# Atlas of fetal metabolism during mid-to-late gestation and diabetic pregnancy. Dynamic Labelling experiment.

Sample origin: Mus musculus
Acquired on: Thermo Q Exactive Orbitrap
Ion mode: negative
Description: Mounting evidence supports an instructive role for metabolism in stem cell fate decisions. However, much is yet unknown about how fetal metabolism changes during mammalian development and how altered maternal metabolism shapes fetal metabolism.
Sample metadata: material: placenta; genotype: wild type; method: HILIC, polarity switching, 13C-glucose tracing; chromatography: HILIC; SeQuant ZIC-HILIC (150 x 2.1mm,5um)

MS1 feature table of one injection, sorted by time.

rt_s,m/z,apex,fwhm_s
26,92.9266,9.6e3,34
39,167.0524,2.3e4,20
39,210.9304,2.2e4,57
59,125.8986,1.2e4,23
63,114.9347,2.7e4,27
69,338.8939,1.0e4,37
76,290.0283,3.1e4,93
76,167.0524,2.5e4,33
76,573.9808,9.1e3,73
79,343.0621,2.0e4,43
79,411.0883,1.4e4,47
82,125.8989,1.1e4,27
82,156.9427,9.3e3,50
96,569.2635,1.5e5,15
99,305.2476,2.0e5,15
99,547.2808,1.8e5,15
102,297.2426,2.3e5,12
102,248.0790,1.8e5,12
102,509.2861,1.1e5,12
105,271.2266,2.3e5,15
105,277.1438,1.6e5,12
105,208.9335,1.5e5,15
105,868.5680,1.3e5,12
105,239.0587,1.1e5,25
105,291.1236,8.5e4,19
105,386.1809,5.7e4,31
105,148.0501,5.1e4,28
108,820.5683,2.4e5,12
108,253.1435,2.3e5,22
108,761.5423,1.7e5,13
108,846.5829,1.4e5,16
108,169.1219,1.2e5,22
108,134.8931,1.2e5,15
108,211.1325,1.1e5,13
108,616.4685,1.0e5,13
108,223.0273,8.8e4,15
108,249.1488,8.4e4,22
108,279.1599,7.8e4,18
108,183.1376,7.7e4,15
111,324.2169,2.4e5,13
111,155.1063,2.2e5,19
111,210.1488,1.8e5,16
111,290.2119,1.4e5,13
111,208.1331,1.4e5,13
111,224.1281,8.6e4,16
111,273.1337,6.9e4,16
111,165.0906,4.6e4,13
114,221.1171,1.3e5,13
114,227.1278,1.3e5,16
114,139.1113,1.0e5,16
114,184.1330,1.0e5,13
114,169.0857,9.9e4,28
114,363.2165,9.3e4,13
114,271.1179,7.5e4,16
114,182.1175,7.4e4,13
114,181.0857,6.0e4,13
114,299.1853,5.4e4,16
114,197.1170,5.3e4,16
114,198.1488,4.2e4,13
114,378.2035,3.8e4,19
114,237.1124,3.5e4,13
117,148.9511,2.4e5,13
117,344.2430,2.3e5,13
117,359.1851,2.3e5,13
117,143.0699,1.9e5,19
117,211.0965,1.3e5,19
117,229.1070,1.2e5,16
117,141.0907,1.0e5,19
117,156.1015,1.0e5,16
117,155.0699,9.5e4,16
117,225.1122,9.4e4,19
117,241.1073,9.4e4,16
117,99.0437,9.1e4,10
117,167.1062,7.9e4,16
117,243.1228,7.7e4,16
117,381.2024,6.9e4,16
117,153.0907,6.4e4,19
117,107.0488,5.0e4,41
117,200.0916,5.0e4,16
117,269.1022,4.6e4,25
117,142.1222,4.4e4,19
117,167.0700,4.2e4,13
120,182.1537,2.0e5,16
120,240.1230,1.9e5,16
120,183.1014,1.7e5,19
120,185.0806,1.6e5,16
120,194.1174,1.6e5,16
120,187.0963,1.4e5,13
120,227.0913,1.4e5,13
120,347.2215,1.1e5,13
120,199.0964,1.1e5,16
120,213.0757,1.0e5,16
120,201.1123,9.6e4,22
120,254.1388,8.6e4,9
120,136.0389,7.5e4,9
120,142.0859,7.5e4,16
120,197.0807,6.8e4,9
120,257.1023,5.8e4,16
120,183.0650,5.3e4,22
120,184.0967,4.6e4,13
120,141.0543,3.3e4,50
120,145.1219,3.2e4,128
124,215.1390,2.4e5,10
124,165.0543,2.0e5,10
124,214.1437,1.9e5,19
124,239.1018,1.7e5,10
124,226.1073,1.5e5,13
124,125.0593,1.5e5,16
124,170.0809,1.4e5,10
124,293.1498,1.4e5,10
124,125.0957,1.3e5,16
124,327.1340,1.1e5,10
124,212.1281,1.1e5,13
124,173.0806,1.1e5,10
124,198.1124,8.5e4,19
124,208.0598,8.1e4,16
124,482.1182,7.9e4,16
124,258.1341,7.7e4,10
124,203.0913,7.6e4,16
124,228.1230,7.5e4,10
124,152.0703,6.9e4,10
124,139.0750,6.4e4,22
124,243.0864,6.3e4,16
124,156.0652,5.9e4,35
124,217.1070,5.9e4,13
124,451.0885,5.3e4,13
124,231.0863,5.0e4,13
124,113.0594,5.0e4,83
124,155.0335,4.4e4,13
124,97.0644,4.1e4,13
124,301.1292,3.0e4,16
127,187.0599,1.6e5,32
127,194.9046,1.6e5,90
127,246.0562,1.3e5,25
127,208.0942,1.2e5,13
127,178.0496,1.1e5,48
127,196.0638,7.2e4,50
127,248.0533,5.4e4,35
127,193.0163,5.3e4,16
127,215.0548,5.1e4,93
127,189.0756,4.6e4,80
130,206.0456,1.5e5,80
130,208.9334,9.5e4,22
130,377.1409,9.3e4,77
130,215.0460,8.7e4,80
130,355.0966,7.3e4,38
130,224.0118,6.0e4,16
130,122.9661,4.5e4,71
130,137.0230,4.1e4,16
130,166.0453,3.2e4,22
130,209.0895,3.0e4,67
130,126.0004,2.3e4,29
130,328.9239,2.3e4,29
130,162.9592,2.0e4,16
130,395.0883,1.7e4,32
130,161.0441,1.5e4,109
130,144.1015,1.4e4,16
133,115.0386,2.2e5,29
133,93.0331,1.3e5,42
133,225.1597,3.9e4,25
133,491.9891,2.5e4,86
133,204.9120,2.3e4,67
133,219.9388,2.2e4,109
133,279.9058,2.2e4,109
133,97.0281,1.2e4,19
136,168.0567,2.7e4,109
136,188.9381,2.6e4,45
136,74.9894,2.5e4,109
136,99.9244,1.6e4,105
139,144.0440,6.8e4,42
139,203.0483,3.7e4,51
139,185.0443,3.5e4,64
139,149.0263,3.1e4,32
139,245.0921,2.5e4,45
139,171.1124,2.3e4,26
139,343.0622,1.8e4,58
139,178.0165,1.6e4,13
139,119.0335,1.3e4,48
139,81.0444,1.3e4,87
143,172.9566,2.4e5,90
143,176.0373,1.4e5,51
143,188.0340,7.2e4,32
143,111.0437,3.0e4,77
143,272.8824,2.8e4,86
143,295.0813,2.2e4,48
143,96.9586,2.1e4,23
143,118.0495,2.0e4,109
143,155.9455,1.7e4,90
143,153.1020,1.7e4,16
143,77.0380,1.7e4,19
143,146.0266,1.7e4,35
143,263.0585,1.6e4,39
143,124.0502,1.3e4,93
143,155.0811,1.2e4,68
143,114.9567,1.2e4,32
143,794.5528,1.1e4,26
143,146.9860,1.1e4,48
146,215.1277,8.7e4,26
146,392.0303,4.5e4,115
146,173.9561,2.7e4,86
146,121.0340,2.4e4,23
146,108.0204,1.9e4,106
146,250.0357,1.8e4,80
146,380.8610,1.6e4,106
146,123.0437,1.5e4,83
146,281.9017,1.4e4,105
146,221.0807,1.2e4,35
149,183.0650,1.0e5,19
149,109.0281,4.2e4,13
149,127.0498,3.0e4,96
149,169.0604,2.8e4,54
149,126.0545,2.8e4,80
149,134.9716,1.9e4,105
149,140.9849,1.6e4,105
149,96.9834,1.3e4,105
149,391.0338,1.3e4,51
152,159.0648,7.3e4,67
152,470.0071,4.6e4,118
152,320.8944,4.4e4,90
152,241.0818,3.5e4,29
152,217.0164,3.0e4,13
152,414.0123,1.2e4,26
152,264.1597,1.2e4,80
152,324.9089,1.0e4,29
156,298.9126,7.4e4,122
156,358.8791,3.6e4,122
156,242.9602,2.1e4,106
156,297.9163,1.9e4,105
156,375.0885,1.2e4,19
156,264.9424,9.6e3,29
159,121.0391,2.4e5,16
159,114.9348,1.2e5,16
159,123.9006,1.1e5,22
159,280.9021,8.4e4,119
159,220.9351,7.7e4,134
159,116.9330,4.9e4,16
159,130.9297,4.6e4,16
159,125.8988,3.8e4,16
159,387.9966,2.3e4,112
159,188.0703,2.3e4,26
159,132.9280,2.2e4,16
159,325.1832,2.0e4,103
159,134.8635,1.9e4,74
159,127.8960,1.7e4,16
159,200.9499,1.6e4,93
159,296.8758,1.5e4,90
159,260.9283,1.5e4,80
159,223.1060,1.1e4,29
159,126.0376,9.8e3,22
162,197.0217,1.2e5,32
162,336.8973,9.3e4,141
162,133.0491,8.9e4,35
162,145.0491,4.8e4,52
162,302.9270,2.6e4,109
162,83.0488,1.1e4,29
162,242.1751,1.1e4,29
165,151.0499,1.2e5,26
165,335.9010,2.4e4,112
165,164.9824,2.3e4,109
165,199.9528,2.1e4,105
165,260.1283,1.6e4,96
165,402.8860,1.5e4,93
165,469.0109,1.3e4,32
165,182.9873,1.3e4,93
165,266.1504,1.3e4,90
165,99.0186,1.2e4,16
165,133.0645,1.1e4,77
165,125.0229,1.1e4,51
168,125.0342,1.3e5,35
168,202.0497,9.9e4,19
168,124.9900,3.6e4,16
168,237.0905,3.5e4,54
168,212.0223,1.9e4,26
168,328.1544,1.3e4,103
168,107.0430,1.2e4,64
168,462.8528,1.2e4,58
172,171.0649,1.6e5,19
172,127.0750,1.0e5,19
172,177.0214,4.9e4,29
172,147.0647,3.0e4,42
172,203.0184,2.0e4,13
172,228.0501,1.6e4,19
172,186.1209,1.3e4,13
172,254.9056,9.6e3,26
175,113.0342,4.7e4,23
175,359.1236,3.6e4,42
175,137.0342,3.5e4,112
175,128.0161,2.0e4,29
175,278.9277,1.1e4,48
178,138.0546,1.0e5,45
178,251.1028,6.6e4,71
178,169.0162,2.3e4,16
178,213.1233,1.9e4,45
178,301.1293,1.6e4,29
178,158.0267,1.5e4,26
178,128.0703,1.1e4,29
181,252.0868,8.7e4,42
181,133.9903,5.4e4,16
181,292.1294,3.1e4,86
181,184.0602,3.0e4,109
181,219.0798,2.7e4,38
181,232.1179,2.4e4,70
181,192.0324,2.3e4,42
181,191.0814,2.3e4,45
181,210.0431,2.1e4,26
181,262.0662,1.7e4,51
181,233.0114,1.6e4,23
181,284.0882,1.6e4,16
181,180.0653,1.3e4,58
181,227.0560,1.3e4,35
181,277.1185,1.3e4,77
181,141.9223,1.2e4,71
181,283.0815,1.2e4,22
181,239.1002,1.2e4,22
181,280.0851,1.1e4,23
181,395.0993,1.1e4,45
184,187.1075,2.0e5,71
184,469.0987,1.1e5,74
184,208.9334,6.8e4,42
184,263.0433,6.6e4,22
184,227.0660,5.1e4,22
184,255.0877,2.9e4,39
184,468.1021,2.9e4,74
184,277.9304,2.1e4,102
184,399.0567,2.1e4,54
184,286.9111,2.0e4,35
184,103.9975,1.8e4,102
184,281.0884,1.8e4,26
184,100.0390,1.7e4,83
184,392.0672,1.6e4,32
184,254.0794,1.5e4,32
184,236.0918,1.2e4,26
184,262.1440,1.1e4,26
184,225.0758,1.1e4,51
188,322.0760,9.1e4,58
188,261.0430,9.1e4,29
188,400.0528,7.7e4,54
188,278.1136,5.6e4,77
188,248.0532,3.5e4,45
188,255.0969,3.0e4,39
188,238.0863,2.3e4,29
188,114.0182,2.2e4,106
188,226.0473,2.0e4,16
188,114.0546,1.8e4,99
188,124.0389,1.5e4,96
188,249.0906,1.5e4,26
188,108.0441,1.5e4,55
188,186.0396,1.4e4,26
188,181.0858,1.4e4,35
188,167.0447,1.4e4,22
188,415.1531,1.4e4,13
188,233.9231,1.2e4,51
188,297.1519,1.1e4,58
188,437.2125,1.0e4,39
188,140.0338,9.8e3,23
191,246.0562,1.0e5,45
191,136.9900,4.9e4,61
191,149.0455,4.9e4,29
191,267.1455,3.2e4,32
191,224.0118,3.2e4,48
191,171.0761,3.0e4,58
191,222.0760,2.7e4,39
191,321.0798,2.6e4,54
191,204.0325,2.6e4,38
191,265.0748,2.5e4,74
191,158.0596,2.0e4,19
191,224.0665,1.9e4,45
191,156.0110,1.7e4,109
191,201.0869,1.4e4,48
191,177.0756,1.4e4,35
191,180.0765,1.3e4,35
191,237.0540,1.0e4,19
194,258.1451,8.0e4,48
194,229.1434,5.3e4,29
194,196.0638,5.1e4,48
194,162.0668,2.7e4,48
194,158.0444,2.6e4,39
194,429.1895,2.5e4,61
194,312.9073,2.3e4,45
194,470.1022,2.0e4,74
194,316.8786,1.9e4,48
194,194.0784,1.7e4,74
194,310.1149,1.6e4,32
194,134.8932,1.6e4,38
194,97.0281,1.3e4,58
194,330.9181,1.3e4,32
194,99.0186,1.2e4,45
194,417.1784,1.1e4,19
197,179.0337,5.1e4,19
197,136.0059,4.4e4,26
197,151.0057,2.8e4,55
197,151.0110,2.4e4,13
197,437.0725,2.2e4,54
197,218.1128,1.8e4,45
197,195.0319,1.7e4,22
197,276.0610,1.4e4,38
197,314.9044,1.1e4,19
200,90.0174,1.1e5,26
200,163.0702,9.0e4,45
200,208.0274,7.2e4,26
